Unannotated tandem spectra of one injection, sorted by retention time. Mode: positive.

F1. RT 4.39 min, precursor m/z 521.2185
{"ms2": [[515.3837, 249], [512.7604, 242], [504.3481, 567], [503.3978, 999], [489.3425, 254], [485.1800, 608], [483.2589, 166], [477.1893, 141], [469.5290, 135], [463.2639, 466], [461.3618, 705], [460.7399, 136], [443.5194, 203], [433.3030, 162], [420.9618, 223], [419.1950, 122], [413.8219, 655], [409.2300, 250], [403.2332, 215], [401.3286, 258], [391.7607, 145], [137.0033, 142]]}

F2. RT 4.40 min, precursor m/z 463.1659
{"ms2": [[463.1667, 258], [407.1038, 999], [351.0409, 176], [275.0092, 87]]}

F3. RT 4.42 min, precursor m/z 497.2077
{"ms2": [[441.1349, 999], [440.1330, 776], [439.1289, 149], [401.2103, 249], [371.1899, 757], [370.1872, 690], [369.1840, 304], [315.1266, 326], [314.1244, 446], [313.1211, 261], [301.1576, 159], [284.1135, 153], [283.1101, 105], [245.0946, 581], [197.0582, 238], [196.0457, 185], [195.0425, 367], [189.0319, 147], [182.0301, 137], [181.0266, 391], [179.0474, 132], [127.0158, 146]]}

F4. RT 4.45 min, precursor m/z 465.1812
{"ms2": [[433.1654, 999], [409.1493, 280], [408.1704, 37], [387.1883, 631], [377.1646, 25], [331.1631, 46]]}

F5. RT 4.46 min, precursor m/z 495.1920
{"ms2": [[495.1950, 215], [439.1130, 999], [369.2048, 124]]}

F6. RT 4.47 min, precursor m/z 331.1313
{"ms2": [[313.1008, 94], [303.2171, 20], [301.1107, 22], [275.0429, 999], [271.2289, 29], [231.0487, 417], [227.0135, 104], [181.0221, 65], [174.9988, 730], [101.1208, 46], [83.0655, 100]]}

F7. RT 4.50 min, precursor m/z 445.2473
{"ms2": [[442.8579, 96], [436.3888, 292], [429.1926, 494], [428.4467, 740], [427.1705, 999], [417.0860, 115], [413.2051, 286], [410.1527, 275], [409.2230, 69], [401.3330, 86], [384.3458, 112], [346.0778, 122], [333.1683, 208], [317.3397, 112], [269.1742, 110], [258.0760, 113], [255.0921, 91], [253.2483, 121], [233.1372, 68], [223.0048, 148], [217.9473, 136], [113.0787, 69]]}

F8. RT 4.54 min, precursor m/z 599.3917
{"ms2": [[581.3514, 21], [543.3063, 31], [500.3261, 31], [499.2625, 364], [467.3320, 134], [459.3336, 39], [385.2584, 208], [302.1509, 105], [299.2099, 23], [298.1355, 999], [216.0712, 280], [184.1278, 535], [166.1830, 35]]}

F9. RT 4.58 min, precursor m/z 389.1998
{"ms2": [[389.1997, 112], [333.1369, 999], [332.1348, 310], [331.1291, 28], [277.0735, 84], [276.0718, 49], [233.0838, 49], [232.0819, 50], [231.0786, 26], [177.0202, 61], [176.0192, 62], [175.0159, 113]]}

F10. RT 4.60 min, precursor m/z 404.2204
{"ms2": [[387.1894, 999], [386.4062, 450], [385.3843, 59], [369.1668, 238], [368.0609, 45], [359.2045, 71], [351.1357, 51], [349.1725, 323], [346.9965, 89], [344.2597, 71], [341.2162, 58], [330.2221, 58], [329.0811, 45], [297.2605, 42], [241.2287, 57], [229.1051, 39], [208.8458, 57], [157.0327, 45], [152.9062, 52], [115.0971, 70], [113.0871, 63], [109.1469, 80]]}

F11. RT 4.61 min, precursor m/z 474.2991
{"ms2": [[467.9530, 651], [457.1871, 879], [456.2554, 300], [455.2103, 114], [444.1349, 61], [442.1523, 77], [439.2107, 219], [438.3033, 51], [426.0942, 59], [416.2652, 112], [415.3065, 77], [414.3822, 71], [411.2654, 73], [400.2350, 58], [397.0972, 93], [387.0706, 999], [339.2033, 49], [329.0785, 50], [267.3019, 43], [255.1570, 66], [211.2560, 47], [123.0423, 45]]}

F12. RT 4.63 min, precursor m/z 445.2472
{"ms2": [[429.2395, 999], [427.9539, 184], [427.2393, 530], [414.8325, 634], [413.2180, 210], [410.2187, 212], [367.1900, 754], [359.3672, 216], [349.2379, 220], [335.3032, 371], [325.1743, 204], [311.1401, 209], [235.1832, 308], [227.0696, 102], [211.1891, 386], [209.1116, 74], [195.1523, 129]]}

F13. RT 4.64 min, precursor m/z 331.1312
{"ms2": [[313.2380, 44], [275.0280, 999], [231.1203, 424], [227.0522, 97], [181.0053, 56], [174.9651, 672], [101.0573, 54], [83.0574, 107]]}

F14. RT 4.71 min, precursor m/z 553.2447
{"ms2": [[547.2178, 75], [545.4088, 231], [544.7335, 727], [536.3273, 93], [535.2775, 360], [534.5048, 95], [521.3243, 102], [509.1419, 136], [507.2632, 78], [497.1498, 194], [495.1415, 999], [494.1276, 96], [493.2112, 468], [479.2308, 82], [477.3476, 85], [474.7003, 135], [451.2174, 125], [427.1794, 77], [423.2796, 99], [409.1806, 95], [381.1906, 75], [309.0510, 72]]}

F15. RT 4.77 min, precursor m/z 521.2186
{"ms2": [[515.5662, 988], [512.9354, 121], [504.3334, 454], [503.3090, 999], [502.5339, 216], [495.6044, 119], [489.2387, 113], [485.1897, 234], [477.5156, 115], [469.3639, 103], [465.1686, 245], [464.2099, 160], [463.2917, 346], [461.1739, 640], [459.4408, 98], [448.2500, 139], [447.2430, 174], [444.3039, 163], [391.3582, 157], [303.1990, 516], [237.1005, 113], [219.2482, 104]]}

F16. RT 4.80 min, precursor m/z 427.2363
{"ms2": [[418.8565, 91], [410.3030, 483], [409.1771, 999], [395.2500, 96], [391.2669, 130], [382.8846, 103], [381.2594, 94], [369.3272, 132], [367.0824, 364], [365.2879, 78], [353.1164, 94], [339.0910, 237], [321.2060, 99], [315.2460, 497], [309.2405, 74], [297.1224, 180], [295.1444, 139], [269.1804, 238], [237.1223, 85], [203.1603, 105], [185.1199, 328], [181.1090, 74]]}

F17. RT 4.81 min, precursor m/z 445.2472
{"ms2": [[436.8415, 95], [429.1573, 778], [428.2393, 436], [427.2534, 999], [410.1570, 125], [409.2151, 183], [403.2772, 127], [401.2045, 133], [399.2527, 121], [389.1300, 628], [387.1559, 253], [385.1379, 488], [371.2238, 94], [357.0883, 137], [343.0814, 86], [341.1769, 104], [333.1256, 327], [329.2079, 106], [315.0974, 149], [313.2926, 149], [283.2021, 128], [221.1129, 95]]}

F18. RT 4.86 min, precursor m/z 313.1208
{"ms2": [[295.1683, 151], [283.0637, 26], [277.2187, 31], [271.0876, 22], [267.1502, 51], [257.0031, 999], [253.1758, 21], [239.1188, 28], [231.0634, 28], [227.0159, 60], [225.2102, 34], [174.9619, 256], [83.0157, 599]]}

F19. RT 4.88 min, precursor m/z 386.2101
{"ms2": [[369.2022, 999], [368.2304, 303], [358.1564, 35], [354.2437, 63], [351.1521, 85], [350.2552, 69], [344.2381, 42], [342.2161, 26], [341.2329, 83], [330.1473, 60], [327.0873, 69], [326.2114, 72], [323.9701, 24], [322.9437, 39], [314.2720, 30], [294.2490, 27], [276.2754, 25], [256.0984, 25], [237.0351, 33], [225.1151, 29], [199.0338, 29], [123.1140, 35]]}

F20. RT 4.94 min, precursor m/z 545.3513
{"ms2": [[539.4454, 226], [536.2614, 239], [528.2019, 658], [527.1899, 999], [513.3745, 191], [509.2582, 130], [503.1170, 236], [501.2726, 233], [500.1435, 233], [499.2430, 205], [489.2797, 797], [487.2504, 522], [485.1047, 609], [483.1512, 128], [457.2795, 219], [455.3015, 200], [429.1354, 146], [423.3441, 135], [415.1862, 154], [399.2549, 139], [357.2645, 127], [329.0491, 126]]}

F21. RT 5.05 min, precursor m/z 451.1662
{"ms2": [[433.1011, 512], [395.6832, 25], [395.0521, 999], [394.1847, 155], [393.0748, 40], [387.1454, 593], [377.0657, 22], [331.0948, 41]]}

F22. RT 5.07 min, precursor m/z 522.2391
{"ms2": [[516.4257, 24], [513.5596, 29], [505.2288, 374], [504.4727, 192], [503.6162, 31], [495.0987, 27], [487.3409, 29], [469.8382, 26], [467.1626, 96], [466.2563, 118], [464.2639, 51], [463.1216, 51], [462.0910, 68], [450.2079, 24], [449.1164, 999]]}

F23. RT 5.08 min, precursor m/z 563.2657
{"ms2": [[546.2891, 123], [545.1608, 575], [531.2316, 66], [528.2621, 58], [527.3810, 94], [521.2380, 67], [518.9332, 93], [507.1076, 999], [505.3100, 140], [504.2111, 51], [503.2102, 185], [502.4528, 51], [501.2632, 44], [499.1699, 45], [489.2734, 41], [487.1745, 62], [463.1077, 49], [461.2520, 48], [447.0503, 40], [433.2706, 39], [399.1706, 48], [341.1109, 37]]}

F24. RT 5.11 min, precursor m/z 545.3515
{"ms2": [[536.9686, 131], [536.2821, 280], [528.2360, 280], [527.2025, 364], [503.3760, 98], [501.3243, 159], [497.1212, 63], [489.1855, 999], [487.2905, 159], [486.3042, 77], [485.3178, 75], [484.6782, 133], [475.0831, 91], [469.2677, 60], [457.3702, 83], [425.0598, 70], [415.3875, 109], [387.0475, 71], [371.3883, 60], [357.3056, 87], [299.6787, 66], [266.2288, 62]]}

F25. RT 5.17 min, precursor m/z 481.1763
{"ms2": [[481.1772, 343], [425.1144, 999], [369.1842, 106], [369.0517, 112], [313.1214, 99], [283.1107, 32], [245.0949, 90], [195.0426, 390], [189.0319, 35], [181.0269, 90], [165.0318, 69]]}

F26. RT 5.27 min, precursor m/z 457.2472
{"ms2": [[457.2460, 46], [401.0326, 83], [331.0873, 34], [213.0086, 999], [189.0318, 42], [177.0321, 34], [156.1387, 144]]}

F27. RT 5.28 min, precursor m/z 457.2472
{"ms2": [[457.2529, 999], [440.2733, 102], [439.2358, 337], [438.5057, 77], [425.2089, 49], [421.2516, 124], [413.1615, 104], [411.1884, 36], [402.0016, 34], [401.0123, 455], [399.2131, 137], [398.3172, 37], [397.0981, 227], [383.1877, 33], [370.8413, 51], [369.1848, 68], [331.1812, 44], [325.2745, 52], [253.1903, 39], [212.9816, 735], [177.1509, 41], [156.1264, 200]]}

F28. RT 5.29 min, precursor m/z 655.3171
{"ms2": [[655.3186, 558], [599.2559, 999], [543.1929, 563], [487.1300, 41], [369.1842, 237], [313.1212, 98], [283.1104, 36], [181.0268, 21]]}

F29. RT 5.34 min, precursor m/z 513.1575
{"ms2": [[513.1588, 95], [457.0959, 690], [401.0330, 134], [245.0947, 61], [213.0086, 999], [189.0318, 43], [177.0318, 43]]}

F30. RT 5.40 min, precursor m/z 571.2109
{"ms2": [[571.2085, 747], [554.3720, 339], [553.2346, 999], [539.3030, 57], [536.3958, 54], [535.3222, 83], [528.1622, 86], [527.1992, 52], [517.0134, 58], [515.1064, 115], [514.1939, 85], [513.0481, 389], [511.2932, 112], [503.2628, 100], [499.0955, 50], [497.3294, 55], [487.1203, 51], [483.2316, 64], [467.3845, 58], [441.2922, 61], [381.1595, 53], [371.1379, 51]]}

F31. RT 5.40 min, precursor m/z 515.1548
{"ms2": [[515.1567, 100], [459.0935, 723], [458.0997, 28], [403.0301, 138], [245.0946, 46], [215.0055, 999], [214.0119, 39], [213.0086, 76], [189.0317, 36], [177.0315, 35]]}

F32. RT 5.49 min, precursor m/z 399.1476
{"ms2": [[344.8512, 82], [343.1313, 702], [327.1980, 243], [303.8941, 88], [299.1608, 168], [287.0649, 104], [267.1640, 142], [267.1213, 193], [213.0556, 849], [199.0735, 999], [167.1853, 79], [143.0106, 185]]}

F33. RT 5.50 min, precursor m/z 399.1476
{"ms2": [[399.1468, 205], [381.3599, 194], [380.7262, 51], [363.3012, 38], [353.2813, 22], [343.1572, 174], [339.1507, 90], [327.2492, 60], [311.0313, 22], [299.1888, 999], [281.2540, 23], [273.2459, 31], [269.1726, 28], [267.1749, 25], [255.1486, 45], [199.1371, 170]]}

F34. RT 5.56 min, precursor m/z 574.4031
{"ms2": [[565.5348, 74], [557.2872, 999], [556.3597, 708], [555.4114, 86], [548.4855, 90], [542.1550, 123], [539.1881, 192], [521.3653, 64], [516.2366, 71], [515.2306, 76], [514.1241, 164], [511.1878, 75], [497.2697, 169], [487.3600, 150], [486.2934, 58], [481.3124, 76], [473.1987, 90], [442.3500, 53], [437.2264, 55], [425.2985, 248], [417.3593, 54], [137.1337, 51]]}

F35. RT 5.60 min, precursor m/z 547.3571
{"ms2": [[538.8981, 280], [538.0625, 903], [530.4142, 922], [529.2938, 999], [528.1719, 74], [519.1439, 52], [515.3932, 42], [512.3663, 56], [511.3517, 65], [505.3124, 66], [503.0592, 82], [501.4358, 51], [489.2063, 73], [488.1853, 347], [487.1899, 561], [475.1104, 154], [473.1764, 64], [471.1533, 55], [459.1746, 76], [453.1559, 52], [431.2889, 59], [417.2578, 49]]}

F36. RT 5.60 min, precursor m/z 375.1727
{"ms2": [[375.1739, 610], [319.1106, 999], [263.0479, 480]]}

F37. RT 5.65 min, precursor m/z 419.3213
{"ms2": [[373.3163, 79], [372.3100, 39], [209.1228, 621], [208.1165, 41], [192.0962, 999], [191.1120, 24], [191.0901, 888], [190.1061, 25], [190.0840, 63], [163.1172, 449], [162.1110, 227], [150.0855, 26], [149.0795, 22], [134.0906, 31], [133.0845, 41]]}

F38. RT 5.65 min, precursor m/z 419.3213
{"ms2": [[401.2883, 258], [400.3073, 183], [373.3125, 115], [372.3229, 72], [209.0891, 999], [208.1396, 96], [192.1004, 127], [191.0960, 140], [190.0757, 21], [163.1336, 57], [162.1140, 27]]}

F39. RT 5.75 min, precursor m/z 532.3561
{"ms2": [[487.2990, 298], [431.2357, 853], [375.1734, 999], [319.1106, 38]]}

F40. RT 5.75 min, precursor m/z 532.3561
{"ms2": [[515.4214, 40], [487.2721, 999], [431.2094, 222]]}

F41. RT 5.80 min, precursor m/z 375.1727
{"ms2": [[375.1736, 604], [319.1104, 999], [263.0477, 471]]}

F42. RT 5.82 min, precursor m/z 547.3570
{"ms2": [[538.8712, 381], [538.2056, 999], [530.3932, 125], [529.3727, 125], [488.4043, 21], [487.3476, 99], [475.8816, 24], [475.1204, 107]]}

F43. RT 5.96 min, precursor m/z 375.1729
{"ms2": [[375.1739, 386], [319.1106, 999], [263.0479, 723]]}

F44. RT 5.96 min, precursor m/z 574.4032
{"ms2": [[565.1797, 530], [560.1183, 273], [557.3304, 870], [556.4119, 390], [539.3376, 394], [531.3353, 179], [515.4119, 230], [497.3267, 141], [488.3705, 657], [487.5149, 510], [486.7318, 177], [481.7499, 327], [480.8352, 999], [471.2450, 147], [460.9264, 309], [432.2000, 135], [420.1968, 261], [320.2067, 201], [235.1530, 124], [213.1646, 185], [177.1396, 128], [136.9839, 123]]}

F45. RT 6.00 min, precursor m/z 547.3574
{"ms2": [[538.8873, 95], [538.2758, 287], [530.4105, 633], [529.2897, 319], [515.3837, 42], [512.3209, 45], [511.2535, 28], [503.3749, 28], [489.1080, 30], [488.2966, 371], [487.2809, 999], [484.1225, 33], [459.2098, 48], [431.3118, 92], [404.6773, 29], [320.3008, 31], [267.1886, 41], [227.2297, 47], [219.0952, 45], [193.0488, 28], [175.1408, 34], [138.0228, 33]]}

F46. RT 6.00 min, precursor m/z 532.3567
{"ms2": [[515.3451, 308], [487.8347, 28], [487.2337, 999], [431.2525, 210]]}

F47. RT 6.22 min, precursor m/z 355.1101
{"ms2": [[355.1096, 999], [339.0406, 9], [299.1422, 32], [285.0108, 273], [268.9784, 10], [266.9999, 161], [261.0699, 12], [247.0529, 11], [242.1098, 8], [181.1030, 8], [166.0781, 13]]}

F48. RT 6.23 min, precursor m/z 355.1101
{"ms2": [[355.1060, 999], [339.1950, 19], [337.3221, 225], [327.2583, 21], [323.2179, 26], [309.3231, 75], [299.0946, 489], [297.1311, 44], [295.1789, 85], [291.1561, 27], [285.0592, 75], [281.2762, 200], [269.0282, 45], [268.0323, 45], [267.0136, 460], [263.2281, 40], [255.2751, 34], [225.1457, 20], [209.2138, 21], [199.2309, 25], [197.0980, 29], [137.1416, 21]]}

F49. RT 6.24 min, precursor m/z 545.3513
{"ms2": [[536.6447, 207], [528.4244, 784], [527.2762, 999], [513.3594, 148], [510.2357, 87], [509.2704, 177], [500.9312, 202], [499.3261, 94], [492.0621, 86], [489.2877, 320], [487.4356, 545], [485.0906, 329], [469.3291, 158], [460.2299, 106], [457.3085, 106], [415.2668, 155], [371.2061, 96], [367.0981, 75], [357.2189, 137], [345.1154, 134], [325.1586, 92], [299.1282, 84]]}

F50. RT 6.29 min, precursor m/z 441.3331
{"ms2": [[432.8441, 427], [424.2911, 311], [423.2322, 999], [409.2811, 378], [405.2500, 120], [397.1609, 105], [395.3383, 193], [383.2319, 239], [382.0757, 98], [381.1696, 408], [367.2236, 143], [353.2092, 189], [348.7935, 260], [337.2763, 93], [334.8222, 419], [333.9816, 542], [325.2196, 124], [315.1745, 523], [311.2464, 204], [309.1351, 103], [251.1492, 107], [123.0015, 115]]}

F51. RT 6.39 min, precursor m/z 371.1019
{"ms2": [[355.0707, 834], [339.0396, 34], [328.0840, 21], [299.0623, 52], [285.0105, 999], [281.0518, 95], [268.9792, 34], [266.9997, 664], [149.0453, 53]]}

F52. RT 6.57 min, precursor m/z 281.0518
{"ms2": [[267.0669, 42], [264.1777, 55], [263.1859, 999], [253.2838, 77], [246.2759, 34], [245.2776, 204], [239.2248, 82], [237.2540, 36], [235.2190, 93], [225.2582, 44], [223.1826, 76], [221.1028, 66], [207.1318, 116], [206.2162, 101], [205.2447, 35], [179.2033, 40], [169.1319, 60], [168.1788, 44], [163.2058, 36], [151.1165, 45], [149.1713, 36], [123.1128, 63]]}

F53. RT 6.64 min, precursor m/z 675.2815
{"ms2": [[675.2838, 129], [619.2197, 686], [618.2255, 91], [563.1567, 999], [562.1624, 154], [561.1592, 38], [507.0934, 217], [506.1003, 33], [389.1476, 168], [388.1541, 33], [387.1509, 22], [333.0845, 147], [332.0905, 25], [331.0875, 22], [200.9897, 54]]}

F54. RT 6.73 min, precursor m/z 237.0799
{"ms2": [[220.2608, 43], [219.1376, 999], [205.0870, 26], [201.2099, 78], [195.1879, 127], [193.1344, 29], [191.1296, 147], [181.1229, 52], [180.1080, 22], [179.0519, 191], [177.1495, 98], [175.2146, 35], [173.1502, 28], [171.1195, 24], [153.1728, 53], [151.1746, 23], [139.0824, 30], [137.1185, 44], [123.1336, 90], [109.1474, 51], [105.1121, 37], [104.0959, 293]]}

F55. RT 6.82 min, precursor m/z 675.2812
{"ms2": [[675.2839, 141], [619.2195, 708], [618.2260, 46], [563.1566, 999], [562.1627, 92], [507.0938, 211], [506.1005, 25], [389.1478, 179], [388.1538, 21], [333.0847, 146], [200.9899, 58]]}

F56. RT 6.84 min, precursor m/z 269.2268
{"ms2": [[269.2236, 824], [251.1752, 491], [241.2119, 203], [233.1595, 199], [227.1710, 838], [213.1412, 999], [199.1218, 583], [187.1523, 228], [185.1140, 483], [175.1455, 105], [173.1120, 412], [171.0978, 171], [159.1096, 155], [157.0972, 117], [149.1210, 78], [147.1761, 93], [137.1748, 153], [135.1340, 80], [133.1068, 75], [123.0780, 151], [109.1374, 144], [95.1066, 80]]}

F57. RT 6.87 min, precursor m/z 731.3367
{"ms2": [[723.0554, 21], [722.3843, 34], [714.6079, 159], [713.5780, 282], [712.6367, 27], [699.4164, 21], [697.0020, 35], [693.0710, 22], [675.3318, 36], [673.3101, 999], [671.2872, 74], [656.5213, 28], [654.5192, 39], [653.4689, 21], [617.1934, 34], [615.3771, 20], [603.1232, 28], [601.4648, 27], [549.3102, 26], [521.5594, 24], [463.3670, 22], [453.3277, 32]]}

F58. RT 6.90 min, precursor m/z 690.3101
{"ms2": [[681.6351, 48], [673.4791, 805], [672.4763, 999], [669.4945, 38], [655.5600, 69], [647.4228, 280], [633.1354, 32], [632.3105, 75], [631.3420, 171], [630.1684, 160], [628.8186, 36], [627.3666, 32], [617.5587, 43], [613.4523, 444], [612.6395, 70], [599.4593, 50], [560.4479, 64], [552.4857, 43], [506.3154, 76], [505.4086, 52], [504.6789, 80], [258.1878, 46]]}

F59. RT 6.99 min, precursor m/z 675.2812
{"ms2": [[675.2821, 137], [619.2193, 683], [618.2232, 49], [563.1566, 999], [562.1615, 97], [507.0934, 218], [506.0993, 21], [389.1475, 176], [388.1534, 25], [333.0842, 141], [200.9897, 56]]}

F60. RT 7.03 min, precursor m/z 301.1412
{"ms2": [[301.1449, 999], [283.2049, 442], [273.1814, 76], [269.2560, 33], [265.2997, 29], [259.1503, 82], [257.2534, 17], [255.2982, 94], [245.1583, 57], [243.2791, 27], [241.2546, 44], [240.3007, 35], [231.1170, 38], [227.1977, 30], [217.1989, 17], [215.2686, 15], [213.1976, 19], [193.2221, 39], [175.0117, 17], [167.1727, 94], [135.1078, 21], [123.1000, 26]]}

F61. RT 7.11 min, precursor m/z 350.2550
{"ms2": [[333.1846, 42], [332.2572, 67], [305.2405, 47], [218.1527, 935], [171.1056, 999], [144.1127, 57], [143.0855, 63], [115.1144, 40]]}

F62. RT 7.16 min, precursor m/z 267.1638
{"ms2": [[267.1667, 999], [249.1893, 165], [239.2537, 23], [235.2870, 19], [231.1995, 24], [225.0816, 54], [221.2225, 35], [211.1032, 60], [209.1823, 42], [207.1688, 28], [203.1184, 21], [197.1437, 30], [193.2109, 19], [185.1340, 13], [183.1794, 33], [179.2242, 18], [169.1434, 87], [155.1403, 15], [139.1514, 14], [123.0627, 55], [121.1288, 13], [109.1469, 18]]}

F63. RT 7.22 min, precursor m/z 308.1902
{"ms2": [[291.3138, 33], [290.1989, 453], [289.3025, 57], [285.1081, 148], [272.2347, 37], [267.1451, 999], [218.1215, 247], [176.0659, 327], [171.1066, 189], [129.1163, 157]]}

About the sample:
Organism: Homo sapiens
Mass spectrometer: LTQ Velos ETD
Material: cerebrospinal fluid
Clinical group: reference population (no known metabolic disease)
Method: lipidomics LC-MS/MS positive mode
Title: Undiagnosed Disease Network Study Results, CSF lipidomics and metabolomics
